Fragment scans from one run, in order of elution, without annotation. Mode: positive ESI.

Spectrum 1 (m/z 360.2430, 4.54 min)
    85.1003 <5>
    95.0839 <4>
    133.1076 <7>
    137.0924 <4>
    164.9827 <4>
    241.2166 <7>
    242.0477 <4>
    243.2130 <5>
    245.1960 <4>
    254.2583 <11>
    266.2513 <12>
    272.0944 <5>
    278.2488 <33>
    280.1329 <4>
    280.2645 <13>
    281.2424 <7>
    284.2553 <7>
    285.2797 <5>
    296.2587 <100>
    297.2535 <7>
    297.2703 <5>
    306.2437 <5>
    314.2655 <33>
    315.2663 <6>
    319.0349 <5>
    321.0164 <5>
    322.8997 <4>
    324.2367 <4>
    324.2496 <6>
    324.2701 <4>
    325.2506 <4>
    342.2604 <63>
    342.2740 <21>
    343.2547 <14>
    343.2716 <7>
    360.2416 <9>

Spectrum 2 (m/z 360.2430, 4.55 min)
    121.1029 <6>
    133.1002 <6>
    183.1380 <10>
    185.8797 <6>
    198.0523 <10>
    198.1099 <10>
    205.8649 <5>
    235.1492 <7>
    236.1520 <7>
    241.2200 <9>
    245.1995 <11>
    252.1300 <6>
    255.9091 <6>
    261.8429 <16>
    266.2441 <20>
    268.2618 <15>
    276.8926 <9>
    278.2412 <24>
    278.2527 <18>
    279.1050 <14>
    279.2480 <23>
    279.9120 <6>
    280.2580 <6>
    281.1238 <9>
    296.2570 <100>
    297.2645 <27>
    306.2406 <10>
    307.2267 <6>
    307.2479 <7>
    314.2708 <51>
    315.2761 <6>
    321.0119 <6>
    324.2360 <11>
    324.2558 <12>
    342.2638 <43>
    343.2693 <6>

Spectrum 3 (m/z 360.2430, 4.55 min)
    97.1024 <11>
    104.0346 <8>
    131.0805 <9>
    134.0988 <11>
    164.8814 <10>
    173.0986 <15>
    178.9218 <7>
    194.0789 <13>
    203.1099 <12>
    203.9285 <7>
    204.9603 <9>
    217.1937 <16>
    241.2160 <10>
    262.2184 <7>
    266.2457 <26>
    274.9073 <13>
    278.2494 <39>
    278.8565 <9>
    280.2624 <17>
    281.1258 <16>
    281.2742 <11>
    296.2557 <100>
    300.8496 <9>
    303.8481 <10>
    314.2668 <93>
    314.3652 <17>
    315.2671 <10>
    320.1926 <9>
    321.1501 <11>
    322.8771 <10>
    324.2509 <9>
    326.2523 <15>
    340.3140 <7>
    342.2672 <59>
    343.2535 <9>
    343.2744 <10>

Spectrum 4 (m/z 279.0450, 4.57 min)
    201.0470 <100>
    202.0484 <9>

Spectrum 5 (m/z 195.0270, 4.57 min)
    72.9383 <4>
    106.9925 <3>
    110.0695 <12>
    113.9650 <13>
    116.9766 <9>
    138.0665 <100>
    139.0706 <4>
    158.0033 <7>

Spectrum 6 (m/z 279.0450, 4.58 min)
    201.0460 <100>
    202.0438 <5>
    202.0583 <12>

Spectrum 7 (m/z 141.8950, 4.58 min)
    60.9876 <18>
    62.9909 <1>
    77.0406 <1>
    86.0520 <1>
    97.0292 <1>
    102.0125 <100>
    102.0595 <1>
    103.0204 <2>
    103.9552 <13>
    104.0124 <2>
    116.0045 <1>
    117.0735 <2>
    120.0248 <9>

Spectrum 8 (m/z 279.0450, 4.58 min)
    201.0466 <100>
    202.0481 <11>

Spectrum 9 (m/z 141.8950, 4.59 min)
    60.9883 <15>
    62.9301 <2>
    78.9952 <2>
    102.0132 <100>
    102.0473 <1>
    103.0054 <4>
    103.0181 <2>
    103.9545 <16>
    104.0178 <1>
    120.0229 <6>
    128.0590 <1>

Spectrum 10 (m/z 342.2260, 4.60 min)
    66.9037 <14>
    94.9550 <11>
    116.1549 <12>
    128.1260 <12>
    128.8719 <19>
    155.8446 <11>
    160.0189 <11>
    172.8570 <23>
    172.8660 <68>
    173.0642 <15>
    174.8780 <28>
    183.9296 <16>
    191.9951 <14>
    238.0613 <14>
    244.2588 <17>
    261.9704 <14>
    262.8585 <14>
    263.0660 <12>
    271.2204 <12>
    276.1585 <13>
    278.2494 <16>
    280.2667 <26>
    296.2552 <44>
    297.0637 <21>
    297.2611 <48>
    298.2694 <20>
    301.0726 <100>
    302.0797 <27>
    324.2530 <14>
    326.2740 <20>
    331.7793 <32>

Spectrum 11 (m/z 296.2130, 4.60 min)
    128.9156 <5>
    157.1028 <4>
    160.9182 <4>
    163.0574 <4>
    169.8692 <4>
    171.8554 <15>
    172.9167 <6>
    173.8681 <6>
    178.9218 <4>
    178.9671 <4>
    181.0480 <4>
    188.9077 <37>
    189.8634 <5>
    199.0614 <4>
    211.1417 <5>
    213.9736 <4>
    214.8815 <6>
    216.2748 <4>
    216.8994 <41>
    216.9151 <13>
    217.8679 <9>
    222.9263 <4>
    237.0472 <4>
    237.0627 <7>
    237.9543 <4>
    238.2637 <4>
    240.0091 <4>
    254.9866 <5>
    255.0518 <4>
    255.0815 <6>
    255.2762 <7>
    256.2620 <100>
    257.1027 <4>
    257.2620 <8>
    278.2550 <14>
    280.2598 <5>

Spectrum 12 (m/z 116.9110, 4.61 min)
    116.0534 <88>
    117.0596 <42>
    117.0717 <71>
    117.2099 <100>

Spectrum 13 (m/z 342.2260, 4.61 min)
    98.9613 <9>
    127.0417 <9>
    137.1339 <8>
    137.8755 <33>
    156.0837 <15>
    161.0627 <10>
    169.0439 <9>
    170.8659 <14>
    172.8630 <46>
    173.8593 <21>
    186.8726 <10>
    190.8733 <18>
    192.8826 <11>
    197.0416 <8>
    201.8173 <46>
    203.0930 <11>
    230.8618 <9>
    259.0696 <15>
    261.8410 <10>
    262.0545 <9>
    262.8761 <10>
    263.8322 <11>
    264.0365 <16>
    278.2469 <17>
    280.2520 <8>
    280.2715 <10>
    282.8781 <10>
    297.2614 <30>
    298.2741 <16>
    301.0727 <100>
    301.8803 <8>
    302.0754 <8>
    321.0492 <9>
    323.1287 <9>
    324.0832 <11>
    326.2715 <8>

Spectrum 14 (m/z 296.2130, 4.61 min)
    94.0683 <6>
    111.1230 <10>
    127.0750 <8>
    133.0998 <7>
    139.8705 <7>
    160.9150 <17>
    164.0235 <15>
    171.8602 <12>
    172.8710 <7>
    179.9224 <7>
    185.1786 <9>
    188.8937 <12>
    188.9063 <47>
    189.8679 <16>
    201.0481 <13>
    214.9684 <7>
    215.8922 <8>
    216.8607 <7>
    216.9005 <68>
    217.0190 <8>
    217.8510 <7>
    227.0744 <17>
    237.0542 <23>
    239.0851 <7>
    239.9012 <6>
    240.8766 <13>
    255.0706 <12>
    256.2634 <100>
    257.0681 <6>
    257.2603 <12>
    267.1698 <16>
    270.1131 <9>
    278.2478 <15>
    281.0563 <6>
    282.0575 <6>
    282.2848 <6>

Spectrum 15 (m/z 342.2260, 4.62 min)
    123.0604 <6>
    128.8716 <6>
    161.0630 <7>
    170.8634 <6>
    172.8598 <55>
    174.8791 <15>
    190.8652 <11>
    190.8766 <6>
    204.9167 <5>
    212.9580 <6>
    217.1093 <9>
    217.8797 <9>
    222.1389 <6>
    223.8731 <5>
    225.8502 <5>
    257.1607 <6>
    258.8745 <5>
    260.0059 <5>
    260.1597 <13>
    260.8543 <6>
    262.8547 <35>
    263.9966 <11>
    266.2465 <7>
    266.8938 <6>
    275.9864 <8>
    278.2436 <9>
    284.8818 <10>
    292.0813 <6>
    296.2538 <9>
    297.2631 <8>
    300.1786 <5>
    301.0772 <100>
    302.0764 <10>
    303.1796 <6>
    308.2756 <5>
    326.2589 <9>

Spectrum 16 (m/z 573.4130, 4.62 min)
    81.0681 <29>
    95.0866 <39>
    154.0835 <29>
    209.1357 <30>
    211.1480 <37>
    265.1621 <27>
    339.0917 <28>
    348.0913 <28>
    365.7609 <28>
    377.3219 <52>
    401.8326 <41>
    405.1813 <96>
    405.4886 <42>
    408.3397 <43>
    426.9621 <52>
    436.3522 <38>
    438.9684 <52>
    439.1140 <32>
    439.9135 <37>
    447.7444 <31>
    448.9159 <28>
    449.2779 <34>
    464.8642 <78>
    481.0909 <35>
    490.1436 <35>
    503.3432 <28>
    517.6302 <31>
    530.3159 <34>
    533.3070 <28>
    533.3729 <33>
    533.4240 <42>
    540.1362 <100>
    548.7413 <36>
    555.3818 <70>
    558.1986 <56>
    561.0985 <51>

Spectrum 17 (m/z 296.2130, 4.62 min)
    144.9588 <6>
    155.8524 <6>
    159.0114 <7>
    160.9109 <23>
    171.8632 <15>
    172.9045 <7>
    173.8709 <10>
    188.9030 <22>
    197.1240 <7>
    201.0434 <8>
    208.0508 <6>
    214.9296 <13>
    215.8630 <6>
    215.8771 <8>
    216.8998 <30>
    217.8600 <11>
    232.0372 <7>
    235.8774 <6>
    237.0564 <53>
    239.0884 <9>
    253.0738 <7>
    254.0916 <6>
    255.0691 <12>
    256.2628 <100>
    256.9059 <9>
    257.1335 <9>
    257.2679 <14>
    257.9871 <7>
    258.1153 <12>
    259.0527 <9>
    271.1705 <5>
    278.0844 <6>
    280.2660 <5>
    281.1615 <6>
    282.0777 <12>

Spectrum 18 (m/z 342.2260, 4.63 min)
    151.8798 <16>
    152.0706 <15>
    170.8673 <12>
    172.8642 <100>
    174.8775 <15>
    190.8735 <14>
    193.0799 <21>
    202.8678 <12>
    203.1076 <14>
    217.8451 <36>
    217.8655 <15>
    219.0991 <22>
    221.0425 <13>
    230.8608 <12>
    232.9343 <22>
    237.1252 <19>
    245.2008 <14>
    259.8879 <30>
    261.0325 <15>
    262.8588 <29>
    265.8669 <12>
    267.9886 <19>
    270.7421 <15>
    278.2562 <15>
    283.9765 <12>
    285.1279 <16>
    296.2473 <17>
    296.2598 <43>
    301.0750 <90>
    302.0836 <22>
    303.0061 <19>
    303.1852 <13>
    305.0305 <17>
    308.1170 <17>
    315.9438 <27>
    325.0484 <13>

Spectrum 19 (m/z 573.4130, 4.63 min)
    105.0648 <52>
    109.0995 <60>
    131.0944 <38>
    202.0877 <23>
    205.0945 <29>
    218.8654 <24>
    243.2084 <44>
    251.1728 <28>
    263.1263 <24>
    267.0251 <23>
    318.3128 <33>
    326.0133 <44>
    363.7878 <29>
    394.9891 <25>
    395.1989 <33>
    400.8153 <28>
    409.8242 <31>
    411.1111 <26>
    428.3251 <29>
    443.9339 <26>
    449.0977 <28>
    449.2813 <27>
    451.7820 <33>
    454.8605 <34>
    457.7137 <30>
    462.7234 <31>
    490.1780 <38>
    491.0840 <50>
    505.1804 <30>
    514.1713 <100>
    514.6048 <28>
    515.6806 <62>
    531.2959 <25>
    556.1888 <29>
    558.3905 <43>
    559.3720 <24>

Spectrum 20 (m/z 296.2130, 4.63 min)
    91.0550 <9>
    115.9632 <8>
    131.0826 <7>
    144.9058 <6>
    145.0983 <14>
    160.9120 <7>
    172.8626 <9>
    181.0427 <12>
    184.0776 <7>
    185.8857 <7>
    187.0180 <6>
    188.9048 <34>
    189.8663 <31>
    205.9366 <9>
    207.8862 <6>
    213.8833 <15>
    216.8710 <7>
    216.9022 <76>
    216.9797 <15>
    217.8807 <7>
    224.0450 <6>
    237.0553 <27>
    239.0637 <7>
    240.8753 <9>
    252.0408 <8>
    252.1316 <7>
    254.9546 <13>
    255.0434 <7>
    256.2622 <100>
    256.9234 <6>
    257.2574 <8>
    258.8527 <10>
    281.0543 <13>
    282.2711 <12>

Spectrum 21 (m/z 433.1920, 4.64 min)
    111.0535 <7>
    155.0716 <100>
    173.0816 <29>
    217.1084 <26>
    237.1682 <8>
    253.2157 <10>
    273.1547 <12>
    278.0504 <7>
    292.9593 <7>
    297.1707 <7>
    303.1813 <8>
    305.2098 <8>
    305.9464 <8>
    306.2057 <7>
    306.2345 <8>
    311.1639 <16>
    314.9611 <6>
    323.1793 <17>
    349.1901 <33>
    351.2113 <84>
    352.2126 <17>
    353.0419 <7>
    353.2224 <45>
    354.2029 <8>
    354.2319 <10>
    355.2351 <14>
    373.2573 <11>
    375.3044 <13>
    389.1735 <13>
    389.1877 <23>
    392.2391 <11>
    393.2083 <8>
    393.2477 <14>
    393.3034 <31>
    393.3238 <11>
    394.2986 <6>

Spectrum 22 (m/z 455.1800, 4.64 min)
    97.0628 <3>
    97.1049 <2>
    109.0648 <6>
    109.0980 <3>
    121.0999 <1>
    133.0909 <2>
    137.1305 <2>
    159.1198 <5>
    173.1304 <2>
    175.1586 <1>
    201.1651 <1>
    214.0652 <3>
    218.0865 <2>
    255.2127 <3>
    273.2200 <2>
    283.2384 <1>
    286.0399 <2>
    297.2480 <2>
    326.8795 <3>
    356.8052 <2>
    359.2495 <3>
    369.9872 <2>
    377.0137 <2>
    395.3654 <8>
    396.3689 <2>
    398.1124 <2>
    411.1687 <2>
    412.9990 <3>
    413.2655 <4>
    413.3776 <100>
    413.4976 <2>
    414.2560 <2>
    414.3801 <33>
    415.3859 <7>
    416.3892 <2>
    439.1455 <2>

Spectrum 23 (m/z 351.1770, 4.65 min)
    81.0699 <22>
    107.0867 <17>
    109.0334 <26>
    133.0168 <17>
    146.1045 <25>
    156.8920 <39>
    163.1217 <20>
    163.1371 <31>
    164.8725 <32>
    179.0421 <19>
    184.8651 <20>
    194.0868 <30>
    223.8750 <24>
    227.1194 <16>
    231.1680 <18>
    237.8310 <19>
    254.1759 <18>
    254.8674 <85>
    264.0856 <28>
    265.9989 <26>
    268.0323 <22>
    269.3135 <30>
    271.1578 <23>
    272.8838 <26>
    291.0930 <22>
    292.9198 <24>
    292.9338 <17>
    311.0572 <100>
    311.0800 <17>
    311.1422 <27>
    311.1852 <32>
    312.1476 <17>
    313.1458 <17>
    313.1805 <46>
    332.0818 <21>
    335.0897 <31>

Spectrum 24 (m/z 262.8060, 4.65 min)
    93.0700 <2>
    97.0635 <2>
    133.9148 <5>
    134.9998 <3>
    138.9946 <3>
    149.0238 <25>
    151.9185 <2>
    151.9269 <2>
    160.9606 <2>
    160.9788 <2>
    161.9177 <7>
    162.1766 <2>
    175.0444 <3>
    192.9841 <2>
    193.0494 <100>
    194.0441 <3>
    195.1174 <4>
    204.9403 <10>
    204.9539 <13>
    204.9752 <6>
    205.9068 <2>
    221.0202 <1>
    221.0398 <3>
    222.1160 <3>
    222.9594 <10>
    224.0715 <2>
    233.0491 <2>
    236.0613 <2>
    245.2295 <2>
    247.1189 <2>

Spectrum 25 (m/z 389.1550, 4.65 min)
    55.0560 <2>
    83.0496 <4>
    86.0970 <2>
    101.0604 <3>
    111.0447 <8>
    113.0557 <2>
    113.0637 <2>
    149.0739 <2>
    155.0700 <100>
    156.0670 <3>
    156.0782 <3>
    157.0755 <1>
    173.0803 <44>
    173.1002 <6>
    174.0795 <2>
    175.0733 <2>
    187.1116 <2>
    203.1071 <3>
    205.0846 <2>
    217.1077 <18>
    218.1128 <2>
    259.8257 <3>
    261.1141 <2>
    261.1305 <6>
    263.1400 <2>
    269.1043 <2>
    273.1555 <1>
    273.2013 <3>
    276.8871 <5>
    299.3577 <3>
    303.0418 <2>
    327.1440 <2>
    328.9448 <2>
    345.1495 <9>
    346.1499 <2>
    350.8793 <1>

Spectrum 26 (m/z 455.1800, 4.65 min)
    79.0546 <1>
    81.0713 <3>
    97.0670 <6>
    99.0486 <2>
    109.0657 <6>
    121.0992 <2>
    147.1129 <2>
    171.1198 <1>
    187.1378 <4>
    199.1485 <2>
    215.1771 <1>
    231.1776 <1>
    241.1992 <3>
    265.0724 <2>
    283.2419 <1>
    297.2528 <2>
    309.1010 <1>
    310.1624 <2>
    332.3353 <2>
    336.0905 <2>
    358.1531 <1>
    369.1562 <1>
    377.0113 <3>
    381.0524 <1>
    388.1388 <1>
    395.3629 <4>
    395.3803 <3>
    396.3662 <1>
    397.3757 <2>
    412.1876 <1>
    413.2660 <5>
    413.3774 <100>
    413.4816 <1>
    414.0233 <2>
    414.3822 <26>
    415.3831 <5>

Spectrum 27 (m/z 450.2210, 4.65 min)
    97.0609 <4>
    121.1044 <5>
    149.0235 <6>
    155.0713 <9>
    217.1022 <5>
    279.0424 <4>
    289.8014 <8>
    289.9648 <4>
    301.0600 <14>
    309.1167 <4>
    319.0342 <8>
    319.0911 <7>
    328.2271 <4>
    329.2152 <8>
    336.1669 <9>
    340.2034 <5>
    363.0615 <8>
    363.0806 <5>
    366.9850 <7>
    369.1282 <6>
    370.9917 <5>
    371.7096 <12>
    378.0856 <5>
    389.1850 <6>
    389.2473 <4>
    395.3632 <8>
    407.1047 <4>
    409.1143 <5>
    410.0197 <6>
    410.1582 <5>
    410.3369 <5>
    413.2634 <18>
    413.3763 <100>
    433.1987 <14>
    434.1988 <5>
    434.2109 <12>

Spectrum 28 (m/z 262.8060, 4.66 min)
    116.9057 <1>
    121.0306 <2>
    121.1025 <1>
    133.9285 <1>
    134.9879 <1>
    134.9988 <2>
    139.0385 <3>
    149.0234 <30>
    150.0214 <1>
    160.9597 <7>
    161.1012 <2>
    162.9133 <1>
    165.9232 <1>
    180.8076 <1>
    182.0079 <1>
    193.0510 <100>
    193.1357 <1>
    193.1507 <2>
    194.0488 <15>
    204.9475 <21>
    205.1004 <3>
    205.9118 <2>
    205.9555 <1>
    207.0319 <2>
    209.1296 <3>
    216.1008 <1>
    220.1261 <2>
    221.0216 <1>
    221.0397 <4>
    221.9010 <1>
    222.9678 <2>
    241.9712 <1>
    244.0372 <1>
    245.1319 <1>

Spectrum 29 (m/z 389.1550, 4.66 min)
    69.0750 <9>
    84.0813 <11>
    111.0364 <5>
    111.0466 <15>
    137.1286 <5>
    147.9888 <7>
    155.0702 <54>
    156.0745 <15>
    156.0877 <6>
    173.0793 <41>
    173.0947 <100>
    177.9042 <6>
    187.1104 <11>
    213.1204 <26>
    214.8307 <5>
    217.1092 <6>
    219.1104 <8>
    241.2836 <7>
    245.9896 <6>
    246.8953 <9>
    261.1631 <5>
    269.1849 <5>
    270.2366 <8>
    276.1608 <6>
    289.9725 <4>
    290.2173 <14>
    291.2051 <6>
    294.1326 <7>
    304.8697 <13>
    305.8396 <4>
    306.9727 <5>
    307.0144 <7>
    317.1046 <5>
    340.0391 <5>
    345.1618 <12>
    380.7794 <6>

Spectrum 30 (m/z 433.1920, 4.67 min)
    109.0970 <8>
    111.0400 <8>
    128.9774 <8>
    155.0706 <54>
    173.0845 <10>
    203.9837 <7>
    221.0090 <9>
    249.0501 <77>
    251.0424 <19>
    261.8819 <10>
    281.1295 <8>
    283.1454 <7>
    296.1071 <8>
    306.2088 <7>
    307.2251 <10>
    308.0307 <19>
    308.0445 <8>
    309.0979 <11>
    311.1619 <14>
    323.1755 <11>
    333.2036 <14>
    346.9952 <10>
    351.2131 <100>
    352.2014 <11>
    353.2272 <42>
    354.2231 <7>
    355.2417 <18>
    390.1107 <36>
    391.2972 <12>
    392.0966 <7>
    392.2344 <10>
    393.2510 <8>
    393.3015 <28>
    394.2998 <14>
    395.0677 <10>
    396.2745 <14>

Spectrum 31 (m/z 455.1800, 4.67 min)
    97.0657 <5>
    109.0627 <9>
    131.0841 <2>
    133.1021 <1>
    161.1315 <2>
    193.0594 <2>
    199.1458 <1>
    201.1619 <3>
    219.9783 <2>
    221.9433 <1>
    237.0763 <3>
    241.1941 <2>
    244.2102 <2>
    255.2102 <2>
    259.0262 <2>
    265.0698 <3>
    283.2496 <1>
    284.2511 <1>
    294.8070 <2>
    305.0331 <2>
    309.0936 <2>
    320.8979 <2>
    335.1725 <2>
    336.0208 <1>
    343.2353 <2>
    356.9964 <1>
    367.0315 <1>
    377.0070 <1>
    395.3624 <10>
    396.3747 <2>
    413.2686 <6>
    413.3776 <100>
    414.3787 <25>
    415.3613 <2>
    415.3909 <5>
    455.1815 <24>

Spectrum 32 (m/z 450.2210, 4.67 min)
    77.0428 <4>
    97.0673 <4>
    109.0656 <7>
    129.0511 <4>
    155.0702 <9>
    230.0310 <5>
    237.0684 <4>
    243.2107 <7>
    264.9682 <5>
    301.0672 <7>
    319.0451 <8>
    320.7727 <5>
    324.1676 <5>
    349.8103 <4>
    352.0439 <6>
    352.2808 <4>
    358.0771 <4>
    360.1904 <4>
    363.0715 <22>
    368.9762 <5>
    369.9057 <7>
    371.1775 <6>
    391.1217 <10>
    395.3597 <5>
    407.0849 <7>
    409.1094 <4>
    409.1367 <7>
    409.1559 <10>
    409.2686 <3>
    412.0658 <5>
    412.1974 <5>
    413.2530 <5>
    413.2747 <6>
    413.3784 <100>
    433.1986 <22>
    435.2188 <8>

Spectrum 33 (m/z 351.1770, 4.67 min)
    78.0350 <17>
    109.1027 <11>
    147.0701 <11>
    160.1012 <11>
    164.8722 <9>
    194.0804 <100>
    210.8811 <9>
    217.1059 <13>
    221.0688 <19>
    221.8541 <12>
    222.1026 <13>
    223.8751 <14>
    244.8054 <9>
    252.1870 <18>
    254.8690 <52>
    265.0472 <17>
    266.1059 <15>
    268.0809 <31>
    269.0225 <19>
    271.1504 <11>
    272.8652 <23>
    280.2158 <9>
    288.1054 <9>
    292.1067 <14>
    292.9204 <30>
    301.2126 <12>
    304.2373 <10>
    310.9795 <21>
    311.0587 <30>
    311.0784 <11>
    312.0818 <10>
    312.1865 <10>
    312.2176 <14>
    312.3239 <36>
    313.1892 <14>
    313.2177 <10>

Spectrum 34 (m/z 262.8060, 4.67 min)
    93.0312 <1>
    99.0463 <1>
    131.0852 <2>
    133.9072 <1>
    134.0921 <1>
    134.9084 <1>
    134.9982 <2>
    135.9959 <1>
    149.0232 <40>
    160.9650 <7>
    161.0332 <3>
    161.9181 <3>
    165.8943 <1>
    176.0846 <1>
    180.9600 <1>
    183.0185 <1>
    193.0489 <100>
    193.1296 <1>
    194.0506 <3>
    194.0638 <5>
    204.9506 <11>
    205.9124 <2>
    207.0358 <2>
    217.0986 <3>
    221.0450 <2>
    222.9599 <7>
    223.9172 <2>
    223.9765 <3>
    234.1112 <1>
    238.9903 <2>
    246.0986 <1>
    247.0565 <3>

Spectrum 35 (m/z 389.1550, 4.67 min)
    106.0756 <5>
    112.0463 <6>
    119.0444 <13>
    145.0984 <6>
    155.0704 <80>
    155.1241 <12>
    155.1729 <9>
    156.0725 <10>
    171.0824 <8>
    173.0760 <12>
    173.0967 <100>
    175.0811 <5>
    196.9676 <6>
    213.1259 <8>
    213.1372 <16>
    217.1041 <12>
    218.1122 <12>
    261.1304 <6>
    264.3300 <6>
    267.1746 <8>
    274.8596 <8>
    277.8380 <6>
    286.8172 <6>
    287.8549 <6>
    297.7692 <8>
    303.2072 <15>
    305.2256 <19>
    305.7928 <6>
    307.0041 <6>
    308.0897 <8>
    308.9946 <13>
    323.2319 <7>
    330.0037 <17>
    345.1540 <14>
    351.1449 <7>
    373.0583 <7>

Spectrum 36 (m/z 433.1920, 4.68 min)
    101.0624 <4>
    107.9874 <5>
    155.0726 <16>
    156.0744 <4>
    193.0448 <6>
    193.0547 <4>
    206.9641 <4>
    217.1083 <12>
    247.0337 <10>
    249.0494 <100>
    250.0534 <6>
    251.0435 <26>
    261.1260 <7>
    265.0742 <8>
    267.0623 <13>
    269.0580 <4>
    281.1351 <4>
    294.1061 <9>
    303.1932 <7>
    303.2981 <4>
    308.0303 <5>
    311.1711 <7>
    319.0915 <8>
    323.1817 <4>
    333.2025 <6>
    351.2122 <46>
    353.2296 <28>
    354.2385 <4>
    354.9945 <3>
    355.2421 <7>
    390.1084 <40>
    391.1121 <10>
    393.3013 <19>
    394.3014 <4>
    396.2602 <8>
    433.1960 <5>

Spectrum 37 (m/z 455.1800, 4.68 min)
    97.0620 <2>
    97.0685 <5>
    109.0635 <6>
    111.1162 <2>
    169.0882 <1>
    173.1359 <2>
    203.1768 <2>
    230.9556 <2>
    241.1940 <4>
    253.0954 <2>
    255.2242 <2>
    256.2131 <2>
    265.0867 <2>
    280.1010 <2>
    283.2341 <2>
    284.0973 <2>
    309.0956 <3>
    310.9325 <2>
    320.8127 <2>
    351.2398 <2>
    357.3139 <2>
    361.8370 <3>
    371.9920 <2>
    380.3496 <1>
    395.3600 <5>
    395.3780 <3>
    395.4657 <2>
    395.8656 <1>
    396.3787 <4>
    397.0252 <1>
    413.2442 <5>
    413.3768 <100>
    414.2532 <2>
    414.2830 <5>
    414.3788 <32>
    415.3848 <3>

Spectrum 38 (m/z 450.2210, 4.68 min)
    109.0599 <4>
    145.1034 <5>
    149.0256 <4>
    187.0655 <5>
    237.0731 <5>
    244.0291 <11>
    291.1032 <4>
    301.0649 <8>
    317.2785 <4>
    319.0328 <5>
    322.0326 <4>
    323.0663 <6>
    335.2433 <8>
    350.7783 <6>
    361.0524 <7>
    363.0478 <5>
    363.0680 <23>
    364.2641 <8>
    364.3201 <6>
    369.1224 <12>
    370.9898 <6>
    371.2635 <4>
    386.2357 <6>
    390.1837 <5>
    393.0721 <13>
    395.3470 <4>
    395.3693 <5>
    409.1480 <5>
    410.1607 <5>
    410.2423 <4>
    410.2580 <7>
    413.2534 <7>
    413.3759 <100>
    413.4016 <10>
    433.2091 <24>
    437.1296 <7>

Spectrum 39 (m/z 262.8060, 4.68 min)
    119.0785 <2>
    121.0292 <1>
    122.0305 <3>
    133.0145 <1>
    138.9989 <3>
    139.0930 <1>
    149.0247 <36>
    150.0261 <3>
    160.9638 <5>
    161.9208 <2>
    169.0448 <2>
    175.1184 <1>
    176.9551 <1>
    179.9450 <2>
    183.0139 <2>
    185.0464 <1>
    186.0297 <1>
    191.1499 <3>
    193.0497 <100>
    194.0513 <6>
    203.9221 <2>
    204.9502 <11>
    205.0446 <3>
    208.0535 <1>
    210.1029 <2>
    220.0334 <1>
    221.0489 <5>
    221.0766 <1>
    222.9596 <4>
    223.0580 <1>
    223.1305 <1>
    223.9633 <2>
    226.0294 <4>
    236.1683 <2>
    246.1116 <2>
    257.1971 <1>

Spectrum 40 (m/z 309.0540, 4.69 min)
    84.9629 <5>
    98.0951 <8>
    103.0088 <3>
    104.0416 <5>
    121.0261 <4>
    136.9569 <3>
    141.9818 <3>
    145.0367 <3>
    149.0238 <68>
    156.8910 <8>
    184.8864 <9>
    184.9649 <8>
    185.1062 <11>
    185.1204 <5>
    186.1207 <9>
    193.0487 <84>
    194.0529 <16>
    197.0748 <6>
    198.1213 <5>
    208.8985 <7>
    209.1253 <3>
    225.1254 <4>
    230.9498 <6>
    246.1787 <3>
    248.1120 <3>
    248.9753 <4>
    263.0869 <4>
    265.0724 <100>
    265.1675 <3>
    266.0561 <3>
    266.0733 <23>
    266.9376 <3>
    266.9990 <4>
    269.1048 <5>
    269.1582 <4>
    270.2789 <11>

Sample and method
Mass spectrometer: Xevo TQ MS
Study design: Pure cultures of the hyperparasitic fungus Lecanicillium psalliotae were grown on different solid substrates (oats, brown rice, white rice, coffee) to compare their metabolite profiles. Runs include blanks and a pooled QC.
Run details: run type: blank
Title: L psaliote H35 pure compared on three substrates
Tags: Hyperparasite fungi
MassIVE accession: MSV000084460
